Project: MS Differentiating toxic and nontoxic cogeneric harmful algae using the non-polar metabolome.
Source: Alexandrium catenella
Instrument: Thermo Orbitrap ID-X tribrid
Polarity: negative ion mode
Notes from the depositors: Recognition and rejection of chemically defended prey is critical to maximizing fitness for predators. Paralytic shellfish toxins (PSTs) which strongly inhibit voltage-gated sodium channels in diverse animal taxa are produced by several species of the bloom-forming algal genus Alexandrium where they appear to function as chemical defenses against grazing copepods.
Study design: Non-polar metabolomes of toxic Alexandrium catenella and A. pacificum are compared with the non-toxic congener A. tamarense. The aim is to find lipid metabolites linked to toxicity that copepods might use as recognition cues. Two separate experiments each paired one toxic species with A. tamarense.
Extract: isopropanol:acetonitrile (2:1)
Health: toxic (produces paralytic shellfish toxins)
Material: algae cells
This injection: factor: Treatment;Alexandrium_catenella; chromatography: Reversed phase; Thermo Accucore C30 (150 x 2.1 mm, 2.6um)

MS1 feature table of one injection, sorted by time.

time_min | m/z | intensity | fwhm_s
4.51 | 991.634 | 1.7e5 | 6
4.51 | 674.463 | 1.1e5 | 3
4.51 | 765.483 | 1.0e5 | 4
4.51 | 923.554 | 9.3e4 | 4
4.51 | 950.624 | 9.0e4 | 3
4.51 | 156.981 | 8.7e4 | 7
4.51 | 937.587 | 7.7e4 | 4
4.52 | 647.444 | 3.6e5 | 3
4.52 | 523.359 | 3.0e5 | 4
4.52 | 771.451 | 3.0e5 | 4
4.52 | 505.352 | 2.6e5 | 3
4.52 | 159.975 | 2.0e5 | 5
4.52 | 1155.987 | 2.0e5 | 4
4.52 | 479.352 | 1.9e5 | 3
4.52 | 1067.633 | 1.6e5 | 3
4.52 | 941.562 | 1.5e5 | 4
4.52 | 963.586 | 1.4e5 | 3
4.52 | 522.363 | 1.2e5 | 4
4.52 | 933.610 | 1.2e5 | 5
4.52 | 966.622 | 9.7e4 | 6
4.52 | 917.619 | 8.9e4 | 5
4.52 | 549.359 | 1.2e5 | 4
4.52 | 679.433 | 1.1e5 | 3
4.52 | 991.580 | 9.0e4 | 4
4.52 | 561.036 | 8.5e4 | 64
4.53 | 739.516 | 1.9e5 | 3
4.53 | 862.597 | 1.4e5 | 4
4.53 | 963.603 | 1.3e5 | 7
4.53 | 1008.601 | 1.3e5 | 4
4.53 | 814.569 | 9.4e4 | 4
4.53 | 705.501 | 8.2e4 | 4
4.53 | 1700.256 | 7.9e4 | 3
4.54 | 815.514 | 1.8e5 | 4
4.54 | 795.563 | 1.2e5 | 4
4.54 | 840.582 | 1.1e5 | 4
4.54 | 634.466 | 1.1e5 | 5
4.55 | 781.520 | 2.6e5 | 4
4.55 | 657.473 | 2.5e5 | 5
4.55 | 845.546 | 2.5e5 | 7
4.55 | 1178.955 | 1.5e5 | 3
4.55 | 769.468 | 1.3e5 | 7
4.55 | 737.498 | 1.2e5 | 5
4.55 | 563.032 | 8.8e4 | 67
4.55 | 351.008 | 8.0e4 | 5
4.56 | 675.465 | 1.5e5 | 6
4.56 | 703.503 | 9.1e4 | 7
4.56 | 1104.794 | 8.1e4 | 3
4.56 | 239.060 | 7.8e4 | 3
4.57 | 761.494 | 4.4e5 | 6
4.57 | 700.484 | 2.5e5 | 5
4.59 | 1601.166 | 1.4e5 | 6
4.59 | 455.014 | 1.3e5 | 34
4.59 | 827.510 | 1.2e5 | 6
4.59 | 1295.024 | 1.1e5 | 3
4.59 | 1139.729 | 8.0e4 | 4
4.60 | 1502.087 | 2.0e5 | 4
4.60 | 790.532 | 2.0e5 | 5
4.60 | 569.022 | 1.2e5 | 45
4.60 | 910.521 | 1.1e5 | 4
4.60 | 385.010 | 9.9e4 | 14
4.60 | 967.508 | 8.7e4 | 6
4.61 | 826.568 | 2.9e5 | 3
4.61 | 800.561 | 2.4e5 | 2
4.61 | 683.477 | 1.6e5 | 7
4.61 | 736.483 | 1.6e5 | 4
4.61 | 592.494 | 1.3e5 | 6
4.61 | 612.476 | 1.1e5 | 4
4.61 | 710.496 | 1.1e5 | 4
4.62 | 241.011 | 1.2e5 | 8
4.62 | 218.989 | 8.9e4 | 15
4.63 | 909.517 | 2.0e5 | 5
4.63 | 690.493 | 1.7e5 | 4
4.63 | 830.564 | 1.4e5 | 5
4.64 | 798.610 | 2.4e5 | 5
4.64 | 789.529 | 8.5e4 | 6
4.64 | 1132.627 | 2.3e5 | 5
4.64 | 578.479 | 1.7e5 | 5
4.64 | 867.545 | 1.4e5 | 4
4.64 | 901.567 | 9.1e4 | 4
4.65 | 969.524 | 9.4e4 | 7
4.67 | 1094.650 | 1.6e5 | 5
4.68 | 788.495 | 1.4e5 | 6
4.68 | 798.512 | 1.3e5 | 7
4.68 | 852.584 | 1.0e5 | 5
4.68 | 862.524 | 7.6e4 | 6
4.69 | 703.527 | 2.2e5 | 6
4.69 | 761.507 | 1.8e5 | 6
4.69 | 642.496 | 1.5e5 | 6
4.69 | 1171.006 | 1.0e5 | 3
4.69 | 811.519 | 9.7e4 | 6
4.69 | 720.451 | 7.7e4 | 6
4.70 | 1242.016 | 3.5e5 | 4
4.70 | 784.496 | 2.0e5 | 6
4.70 | 1074.621 | 1.9e5 | 7
4.70 | 1347.055 | 1.8e5 | 4
4.70 | 580.494 | 1.7e5 | 5
4.70 | 1656.164 | 1.5e5 | 4
4.70 | 849.574 | 1.4e5 | 6
4.70 | 748.446 | 1.3e5 | 6
4.70 | 635.500 | 1.1e5 | 6
4.70 | 738.418 | 9.1e4 | 4
4.72 | 760.504 | 4.1e5 | 6
4.72 | 1017.650 | 1.5e5 | 4
4.72 | 1170.003 | 1.2e5 | 3
4.72 | 1817.550 | 1.2e5 | 3
4.72 | 656.506 | 1.1e5 | 6
4.73 | 600.453 | 3.9e5 | 5
4.73 | 673.520 | 1.7e5 | 4
4.73 | 1097.880 | 1.7e5 | 4
4.73 | 1213.028 | 1.6e5 | 3
4.73 | 896.699 | 1.1e5 | 4
4.73 | 630.507 | 1.1e5 | 6
4.73 | 742.505 | 1.0e5 | 6
4.73 | 731.522 | 9.0e4 | 6
4.73 | 812.527 | 8.3e4 | 6
4.73 | 418.996 | 8.3e4 | 18
4.74 | 780.521 | 1.6e5 | 6
4.74 | 628.511 | 1.2e5 | 4
4.74 | 844.533 | 9.9e4 | 6
4.74 | 668.440 | 8.2e4 | 3
4.74 | 383.014 | 8.1e4 | 28
4.75 | 669.436 | 3.2e5 | 4
4.75 | 748.514 | 1.5e5 | 7
4.75 | 173.435 | 1.4e5 | 7
4.75 | 965.616 | 1.3e5 | 3
4.75 | 937.611 | 1.2e5 | 3
4.75 | 837.534 | 1.1e5 | 4
4.75 | 1100.992 | 1.1e5 | 2
4.75 | 1566.967 | 8.7e4 | 41
4.76 | 1098.882 | 1.3e5 | 3
4.76 | 961.642 | 1.1e5 | 5
4.76 | 609.451 | 9.9e4 | 3
4.76 | 403.001 | 9.6e4 | 39
4.76 | 1168.952 | 9.2e4 | 4
4.76 | 523.002 | 9.2e4 | 17
4.76 | 651.026 | 8.4e4 | 38
4.76 | 597.017 | 8.3e4 | 52
4.76 | 631.020 | 8.3e4 | 10
4.76 | 501.000 | 8.1e4 | 33
4.76 | 878.567 | 1.5e5 | 4
4.76 | 391.001 | 1.5e5 | 49
4.76 | 939.911 | 1.4e5 | 4
4.76 | 280.986 | 8.8e4 | 16
4.76 | 176.998 | 7.8e4 | 22
4.77 | 681.506 | 9.2e4 | 5
4.77 | 551.033 | 9.0e4 | 8
4.78 | 514.460 | 1.8e5 | 5
4.78 | 924.657 | 1.4e5 | 5
4.78 | 677.480 | 1.2e5 | 4
4.78 | 867.545 | 8.0e4 | 4
4.78 | 335.013 | 7.9e4 | 12
4.79 | 800.561 | 3.4e5 | 5
4.79 | 815.604 | 2.0e5 | 5
4.79 | 1146.669 | 1.0e5 | 6
4.79 | 501.036 | 8.6e4 | 51
4.79 | 1000.665 | 8.5e4 | 5
4.79 | 218.989 | 8.3e4 | 10
4.80 | 963.626 | 3.5e5 | 6
4.80 | 1078.682 | 3.0e5 | 5
4.80 | 856.579 | 2.1e5 | 4
4.80 | 451.039 | 1.1e5 | 52
4.80 | 975.955 | 1.0e5 | 2
4.80 | 1205.776 | 8.9e4 | 4
4.81 | 1124.660 | 1.2e5 | 4
4.81 | 855.537 | 8.2e4 | 6
4.83 | 636.521 | 3.7e5 | 5
4.83 | 591.472 | 1.0e5 | 6
4.83 | 244.986 | 8.1e4 | 44
4.84 | 821.546 | 2.1e5 | 5
4.84 | 704.508 | 2.0e5 | 5
4.84 | 904.583 | 1.8e5 | 6
4.85 | 248.961 | 3.1e5 | 13
4.85 | 637.461 | 2.4e5 | 5
4.85 | 825.574 | 1.1e5 | 4
4.85 | 351.008 | 8.9e4 | 18
4.85 | 320.998 | 8.8e4 | 74
4.85 | 447.027 | 8.4e4 | 92
4.85 | 513.457 | 7.8e4 | 4
4.86 | 212.911 | 1.9e5 | 22
4.86 | 750.498 | 1.0e5 | 4
4.86 | 566.478 | 8.0e4 | 4
4.87 | 192.989 | 1.3e5 | 35
4.87 | 822.549 | 8.9e4 | 6
4.87 | 950.673 | 8.5e4 | 3
4.87 | 703.496 | 8.1e4 | 5
4.87 | 515.052 | 7.8e4 | 47
4.88 | 835.594 | 4.3e5 | 5
4.89 | 693.036 | 8.0e4 | 30
4.89 | 847.561 | 3.3e5 | 6
4.91 | 773.534 | 1.8e5 | 6
4.92 | 967.508 | 2.3e5 | 5
4.92 | 1013.550 | 1.1e5 | 4
4.93 | 1206.862 | 2.4e5 | 5
4.93 | 1107.703 | 1.6e5 | 6
4.93 | 738.498 | 1.1e5 | 4
4.93 | 840.585 | 9.6e4 | 4
4.93 | 866.600 | 9.2e4 | 8
4.93 | 180.989 | 8.8e4 | 46
4.93 | 368.999 | 8.6e4 | 57
4.93 | 1017.650 | 8.0e4 | 7
4.93 | 959.626 | 8.0e4 | 13
4.93 | 877.620 | 7.7e4 | 4
4.94 | 159.975 | 4.0e5 | 5
4.94 | 987.535 | 2.2e5 | 8
4.94 | 981.602 | 1.9e5 | 5
4.94 | 692.508 | 1.9e5 | 5
4.94 | 614.492 | 1.8e5 | 4
4.94 | 877.512 | 1.7e5 | 5
4.94 | 276.992 | 1.2e5 | 37
4.94 | 465.018 | 9.0e4 | 38
4.94 | 451.002 | 8.9e4 | 38
4.94 | 401.042 | 8.1e4 | 32
4.95 | 739.516 | 2.5e5 | 4
4.95 | 960.679 | 1.2e5 | 4
4.95 | 365.342 | 1.1e5 | 3
4.96 | 653.480 | 3.2e5 | 5
4.96 | 156.981 | 1.5e5 | 6
4.97 | 881.561 | 4.5e5 | 4
4.97 | 803.545 | 2.2e5 | 4
4.97 | 226.995 | 1.1e5 | 29
4.97 | 580.494 | 1.1e5 | 5
4.97 | 417.017 | 1.0e5 | 47
4.97 | 397.889 | 1.0e5 | 18
4.97 | 845.546 | 9.3e4 | 3
4.97 | 961.642 | 9.2e4 | 18
4.97 | 384.935 | 8.2e4 | 24
4.97 | 652.484 | 7.6e4 | 6
4.97 | 218.989 | 7.6e4 | 11
4.98 | 957.524 | 1.2e5 | 4
4.98 | 194.989 | 9.5e4 | 35
4.98 | 721.468 | 8.7e4 | 11
4.98 | 949.549 | 8.4e4 | 5
4.98 | 452.923 | 8.2e4 | 12
4.99 | 927.551 | 9.0e4 | 5
4.99 | 351.008 | 8.0e4 | 6
4.99 | 170.987 | 7.8e4 | 82
5.00 | 787.550 | 2.3e5 | 6
5.00 | 200.859 | 8.3e4 | 17
5.01 | 637.461 | 1.5e5 | 6
5.01 | 523.486 | 4.4e5 | 6
5.03 | 1105.609 | 1.1e5 | 5
5.03 | 583.038 | 8.8e4 | 27
5.03 | 209.004 | 8.7e4 | 33
5.04 | 775.550 | 2.2e5 | 6
5.04 | 1000.537 | 1.6e5 | 7
5.04 | 333.018 | 7.7e4 | 21
5.05 | 851.550 | 2.6e5 | 4
5.05 | 695.521 | 1.9e5 | 6
5.05 | 809.499 | 1.5e5 | 5
5.05 | 763.509 | 1.1e5 | 4
5.06 | 919.538 | 1.3e5 | 4
5.06 | 433.012 | 1.0e5 | 45
5.06 | 987.657 | 7.6e4 | 18
5.07 | 799.558 | 4.6e5 | 6
5.07 | 988.710 | 1.7e5 | 7
5.07 | 867.546 | 9.3e4 | 7
5.08 | 703.496 | 3.4e5 | 5
5.08 | 999.535 | 1.9e5 | 8
5.08 | 771.484 | 1.8e5 | 5
5.08 | 716.524 | 1.1e5 | 6
5.08 | 797.615 | 1.1e5 | 4
5.08 | 765.531 | 1.1e5 | 10
5.08 | 401.005 | 9.2e4 | 28
5.08 | 254.987 | 8.3e4 | 40
5.08 | 969.524 | 8.0e4 | 6
5.08 | 262.995 | 7.8e4 | 6
5.08 | 356.998 | 7.8e4 | 8
5.09 | 283.001 | 8.4e4 | 44
5.09 | 702.500 | 7.7e4 | 4
5.10 | 1091.707 | 8.3e4 | 10
5.10 | 318.982 | 7.8e4 | 23
5.10 | 551.037 | 7.7e4 | 9
5.11 | 1005.683 | 2.2e5 | 4
5.11 | 877.566 | 1.3e5 | 6
5.11 | 972.715 | 1.2e5 | 8
5.11 | 989.714 | 1.1e5 | 8
5.11 | 971.666 | 1.0e5 | 11
5.12 | 993.647 | 1.6e5 | 9
5.12 | 1045.681 | 1.0e5 | 15
5.12 | 662.536 | 1.0e5 | 4
5.12 | 730.524 | 9.3e4 | 4
5.12 | 405.071 | 7.7e4 | 17
5.12 | 541.031 | 7.6e4 | 21
5.13 | 293.176 | 2.5e5 | 14
5.13 | 351.008 | 8.7e4 | 11
5.14 | 639.484 | 2.6e5 | 5
5.14 | 1035.643 | 1.8e5 | 4
5.14 | 580.494 | 1.5e5 | 6
5.14 | 729.512 | 1.5e5 | 6
5.14 | 797.499 | 1.0e5 | 4
5.14 | 981.524 | 9.9e4 | 6
5.14 | 665.042 | 7.9e4 | 28
5.14 | 1005.577 | 7.7e4 | 6
5.15 | 640.552 | 8.6e4 | 6
5.15 | 1013.673 | 8.2e4 | 8
5.16 | 769.547 | 4.1e5 | 5
5.16 | 323.013 | 1.5e5 | 33
5.16 | 708.540 | 1.1e5 | 4
5.17 | 951.591 | 3.8e5 | 8
5.17 | 345.104 | 1.9e5 | 17
5.17 | 419.032 | 1.4e5 | 30
5.17 | 593.082 | 1.1e5 | 25
5.17 | 693.036 | 8.3e4 | 21
5.17 | 218.989 | 8.1e4 | 15
5.17 | 326.988 | 7.9e4 | 46
5.18 | 299.099 | 3.6e5 | 22
5.18 | 1080.698 | 8.5e4 | 3
5.19 | 706.524 | 7.6e4 | 3
5.20 | 415.021 | 7.8e4 | 79
5.21 | 695.503 | 2.2e5 | 6
5.21 | 795.563 | 2.1e5 | 5
5.22 | 1086.648 | 2.0e5 | 6
5.22 | 1227.670 | 9.5e4 | 4
5.22 | 305.023 | 8.6e4 | 33
5.23 | 749.534 | 2.6e5 | 6
5.23 | 511.485 | 1.2e5 | 4
5.23 | 1163.708 | 1.2e5 | 7
5.23 | 571.497 | 1.1e5 | 5
5.23 | 584.525 | 8.8e4 | 4
5.24 | 993.647 | 1.3e5 | 4
5.24 | 411.384 | 8.8e4 | 10
5.25 | 828.584 | 2.1e5 | 2
5.25 | 1066.655 | 1.8e5 | 4
5.25 | 638.536 | 1.0e5 | 6
5.26 | 1856.348 | 3.5e5 | 4
5.26 | 940.645 | 2.9e5 | 4
5.26 | 1035.643 | 2.9e5 | 5
5.26 | 635.489 | 2.6e5 | 3
5.26 | 1253.973 | 2.5e5 | 4
5.26 | 891.600 | 2.3e5 | 5
5.26 | 877.513 | 1.7e5 | 3
5.26 | 1279.973 | 9.6e4 | 4
5.26 | 1161.820 | 8.7e4 | 5
5.27 | 408.991 | 8.0e4 | 38
5.27 | 764.581 | 3.4e5 | 6
5.27 | 1177.724 | 3.4e5 | 4
5.27 | 1490.057 | 2.1e5 | 3
5.27 | 829.588 | 1.3e5 | 4
5.27 | 984.542 | 8.0e4 | 4
5.28 | 1544.022 | 4.2e5 | 4
5.29 | 1859.204 | 3.1e5 | 4
5.29 | 969.556 | 2.0e5 | 4
5.29 | 1542.023 | 8.4e4 | 4
5.30 | 765.585 | 1.8e5 | 5
5.30 | 1684.082 | 1.6e5 | 4
5.30 | 970.525 | 1.5e5 | 3
5.30 | 746.487 | 1.4e5 | 4
5.30 | 727.495 | 7.6e4 | 7
5.32 | 943.501 | 4.5e5 | 7
5.32 | 1090.507 | 1.4e5 | 5
5.32 | 793.474 | 8.6e4 | 3
5.32 | 1382.771 | 8.3e4 | 7
5.33 | 1132.826 | 1.6e5 | 5
5.33 | 1836.062 | 1.5e5 | 4
5.33 | 705.512 | 1.3e5 | 4
5.33 | 951.514 | 1.1e5 | 7
5.33 | 1027.494 | 9.4e4 | 6
5.33 | 1571.041 | 9.3e4 | 3
5.33 | 1102.460 | 7.6e4 | 5
5.34 | 1065.512 | 1.0e5 | 3
5.34 | 200.859 | 1.0e5 | 6
5.34 | 773.499 | 8.5e4 | 4
5.35 | 1069.667 | 2.4e5 | 5
5.35 | 971.521 | 2.2e5 | 3
5.35 | 1089.504 | 2.0e5 | 6
5.35 | 1012.711 | 1.3e5 | 4
5.35 | 664.309 | 1.3e5 | 5
5.35 | 186.999 | 8.4e4 | 90
5.36 | 843.546 | 9.1e4 | 4
5.37 | 722.503 | 1.7e5 | 3
5.37 | 1403.847 | 1.3e5 | 3
5.37 | 676.513 | 1.1e5 | 3
5.38 | 775.558 | 4.1e5 | 5
5.38 | 1594.037 | 3.6e5 | 3
5.38 | 905.652 | 3.1e5 | 6
5.38 | 598.497 | 8.1e4 | 4
5.39 | 796.503 | 1.7e5 | 7
5.39 | 1354.005 | 9.4e4 | 4
5.39 | 570.510 | 8.7e4 | 3
5.39 | 728.515 | 4.5e5 | 8
5.39 | 900.658 | 2.8e5 | 5
5.39 | 675.476 | 2.5e5 | 5
5.39 | 1059.494 | 1.6e5 | 9
5.39 | 685.505 | 1.5e5 | 3
5.39 | 843.490 | 1.4e5 | 7
5.39 | 971.665 | 1.3e5 | 11
5.39 | 871.634 | 7.8e4 | 5
5.40 | 992.509 | 2.9e5 | 7
5.40 | 929.493 | 1.4e5 | 5
5.40 | 975.533 | 8.2e4 | 4
5.40 | 1013.514 | 7.7e4 | 6
5.41 | 941.567 | 1.6e5 | 6
5.41 | 173.436 | 1.4e5 | 7
5.41 | 156.981 | 9.6e4 | 18
5.42 | 818.564 | 3.0e5 | 5
5.42 | 895.577 | 2.8e5 | 11
5.42 | 986.514 | 2.6e5 | 4
5.42 | 1848.046 | 2.3e5 | 3
5.42 | 731.518 | 2.1e5 | 8
5.42 | 172.830 | 1.8e5 | 5
